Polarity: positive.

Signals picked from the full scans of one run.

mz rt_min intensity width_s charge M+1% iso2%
491.284 12.93 3.4e1 13 - - -
565.214 12.93 2.6e1 5 - - -
335.262 12.93 2.3e1 10 - - -
165.990 12.93 2.2e1 5 - - -
394.359 12.93 2.1e1 5 - - -
110.020 12.94 3.0e1 5 - - -
491.274 12.95 3.3e1 5 - - -
243.885 12.95 2.8e1 3 - - -
101.074 12.95 1.4e1 3 - - -
873.527 12.96 1.8e1 5 - - -
154.995 12.96 1.6e1 4 - - -
549.417 12.98 1.6e1 5 - - -
184.991 12.99 4.3e1 11 - - -
165.989 13.00 1.9e1 7 - - -
659.376 13.00 1.6e1 6 - - -
140.999 13.01 2.8e1 6 - - -
711.484 13.01 1.8e1 4 - - -
117.962 13.01 1.6e1 5 - - -
128.955 13.01 1.5e1 12 - - -
429.320 13.01 2.3e1 7 - - -
154.966 13.01 1.4e1 9 - - -
531.413 13.03 2.9e1 7 - - -
363.310 13.03 1.7e1 5 - - -
256.916 13.03 1.1e1 8 - - -
340.360 13.04 3.1e1 9 - - -
145.961 13.04 2.2e1 4 - - -
140.954 13.04 1.4e1 3 - - -
873.529 13.05 2.1e1 5 - - -
223.991 13.05 1.7e1 4 - - -
526.434 13.05 1.5e1 4 - - -
125.963 13.05 1.1e1 2 - - -
890.550 13.06 1.7e1 3 - - -
110.019 13.06 3.1e1 32 - - -
711.465 13.06 2.3e1 5 - - -
891.530 13.06 1.1e1 3 - - -
549.428 13.07 1.8e1 6 - - -
101.072 13.08 1.9e1 6 - - -
531.274 13.08 1.7e1 5 - - -
100.014 13.08 1.5e1 9 - - -
101.011 13.08 1.1e1 6 - - -
223.995 13.09 2.1e1 3 - - -
144.983 13.09 1.2e1 3 - - -
284.917 13.10 1.2e1 3 - - -
466.209 13.10 1.1e1 4 - - -
140.995 13.11 2.9e1 6 - - -
335.262 13.11 2.5e1 9 - - -
353.272 13.11 1.6e1 4 - - -
385.305 13.11 1.6e1 5 - - -
269.174 13.11 1.3e1 5 - - -
165.993 13.12 2.0e1 6 - - -
201.007 13.12 1.1e1 5 - - -
102.093 13.12 1.4e1 5 - - -
184.991 13.13 5.0e1 3 - - -
186.978 13.13 3.1e1 4 - - -
117.962 13.13 1.5e1 10 - - -
491.171 13.15 4.9e1 4 - - -
113.967 13.16 3.6e1 14 - - -
113.017 13.16 2.7e1 9 - - -
510.286 13.16 1.4e1 5 - - -
143.962 13.17 5.1e1 7 - - -
245.884 13.17 1.3e1 4 - - -
101.510 13.17 1.1e1 8 - - -
141.961 13.17 6.0e1 9 - - -
263.245 13.17 5.7e1 5 - - -
869.491 13.18 3.2e1 8 1 44 -
492.175 13.19 2.4e1 6 - - -
339.289 13.19 2.3e1 4 - - -
493.173 13.19 2.2e1 3 - - -
138.977 13.19 1.2e1 4 - - -
279.209 13.19 1.2e1 4 - - -
140.998 13.20 3.1e1 7 - - -
591.120 13.20 1.6e1 5 - - -
487.362 13.20 1.2e1 3 - - -
112.519 13.22 3.0e1 19 - - -
526.434 13.22 2.1e1 8 - - -
184.992 13.23 4.5e1 5 - - -
115.966 13.23 3.0e1 9 - - -
869.504 13.23 2.0e1 3 - - -
457.235 13.24 3.8e1 12 - - -
418.250 13.24 2.8e1 8 - - -
419.261 13.24 1.3e1 5 - - -
491.179 13.26 5.6e1 7 - - -
591.106 13.27 1.6e1 3 - - -
245.882 13.27 1.4e1 3 - - -
489.166 13.28 2.3e1 7 - - -
263.241 13.28 4.2e1 13 - - -
128.949 13.28 1.2e1 5 - - -
143.965 13.29 4.3e1 5 - - -
100.012 13.29 2.4e1 19 - - -
101.070 13.30 1.8e1 11 - - -
488.166 13.30 1.4e1 6 - - -
223.996 13.31 2.3e1 9 - - -
487.371 13.31 2.0e1 8 - - -
241.888 13.33 3.1e1 6 - - -
139.991 13.34 6.2e1 47 - - -
491.177 13.34 5.2e1 3 - - -
143.960 13.34 4.3e1 20 - - -
243.892 13.34 2.9e1 13 - - -
112.519 13.34 2.8e1 24 - - -
101.076 13.34 1.8e1 10 - - -
457.243 13.35 3.5e1 2 - - -
113.965 13.35 2.9e1 11 - - -
869.504 13.35 1.8e1 8 - - -
128.960 13.35 1.3e1 6 - - -
125.971 13.36 1.3e1 4 - - -
482.414 13.38 2.5e1 4 - - -
101.508 13.38 1.5e1 5 - - -
142.993 13.38 1.4e1 7 - - -
184.987 13.39 4.3e1 4 - - -
117.963 13.39 1.3e1 4 - - -
101.012 13.39 1.2e1 2 - - -
165.989 13.39 2.0e1 4 - - -
102.131 13.39 1.4e1 4 - - -
145.957 13.40 2.0e1 6 - - -
491.293 13.40 1.6e1 3 - - -
138.979 13.40 1.2e1 5 - - -
487.362 13.41 2.2e1 11 - - -
182.968 13.42 3.4e1 9 - - -
115.966 13.42 2.7e1 10 - - -
526.428 13.42 1.8e1 5 - - -
641.114 13.42 1.1e1 4 - - -
141.989 13.44 2.9e1 5 - - -
140.997 13.44 2.9e1 4 - - -
511.235 13.45 5.0e1 3 - - -
291.609 13.45 2.8e1 6 - - -
509.303 13.45 2.0e1 4 - - -
562.319 13.45 1.9e1 7 - - -
269.098 13.45 1.6e1 6 - - -
269.102 13.45 2.3e1 6 - - -
687.135 13.45 1.3e1 7 - - -
112.517 13.46 2.3e1 5 - - -
339.293 13.46 1.2e1 4 - - -
1020.441 13.46 1.2e1 4 - - -
538.193 13.47 3.4e1 9 - - -
968.537 13.48 1.1e1 6 - - -
473.273 13.49 1.5e1 3 - - -
781.328 13.49 1.5e1 5 - - -
974.471 13.49 1.3e1 6 - - -
1023.468 13.50 2.6e1 6 - - -
987.536 13.50 2.7e1 5 - - -
580.209 13.50 2.2e1 9 - - -
781.845 13.50 1.4e1 5 - - -
111.119 13.50 1.4e1 9 - - -
510.739 13.50 1.1e1 4 - - -
539.696 13.51 2.0e1 3 - - -
1505.710 13.51 1.4e1 5 - - -
511.735 13.52 3.5e1 8 - - -
1019.456 13.52 3.4e1 4 - - -
291.112 13.52 2.5e1 6 - - -
948.535 13.52 1.8e1 7 - - -
780.320 13.52 1.8e1 10 - - -
540.702 13.52 1.8e1 4 - - -
514.311 13.53 1.7e1 4 - - -
987.522 13.54 3.6e1 2 - - -
510.229 13.54 2.5e1 13 - - -
685.123 13.54 1.9e1 7 - - -
578.199 13.55 5.8e1 8 - - -
536.191 13.55 4.7e1 4 - - -
639.133 13.55 3.0e1 7 - - -
780.840 13.55 2.0e1 5 - - -
300.983 13.56 4.3e1 3 - - -
512.729 13.56 2.4e1 5 - - -
100.013 13.56 2.0e1 5 - - -
502.236 13.56 1.3e1 7 - - -
289.615 13.56 1.2e1 3 - - -
140.995 13.56 3.0e1 5 - - -
110.019 13.56 2.9e1 21 - - -
115.970 13.56 2.4e1 3 - - -
709.193 13.56 1.9e1 8 - - -
512.234 13.57 4.2e1 4 - - -
245.883 13.57 1.5e1 10 - - -
300.980 13.58 4.1e1 16 - - -
184.988 13.59 5.2e1 12 - - -
967.553 13.59 4.6e1 9 - - -
1023.454 13.59 3.6e1 7 - - -
292.120 13.59 1.2e1 5 - - -
506.263 13.60 4.9e1 25 - - -
538.192 13.60 3.4e1 11 - - -
987.527 13.60 3.0e1 8 - - -
145.958 13.60 1.3e1 6 - - -
271.097 13.61 5.1e1 23 - - -
711.209 13.61 5.0e1 5 - - -
270.600 13.61 4.1e1 4 - - -
918.530 13.61 2.5e1 6 - - -
115.966 13.61 2.5e1 14 - - -
484.276 13.63 5.5e1 15 - - -
540.693 13.63 1.9e1 3 1 53 -
491.169 13.63 1.6e1 5 - - -
418.250 13.63 1.5e1 3 - - -
165.993 13.63 1.4e1 4 - - -
473.286 13.63 1.4e1 4 - - -
144.989 13.63 1.3e1 4 - - -
1121.375 13.63 1.2e1 3 - - -
947.549 13.64 2.7e1 4 - - -
779.333 13.64 1.5e1 7 - - -
536.184 13.65 4.7e1 6 - - -
512.221 13.65 3.3e1 3 - - -
271.597 13.65 2.3e1 6 - - -
241.894 13.65 1.8e1 5 - - -
1018.458 13.65 1.4e1 4 - - -
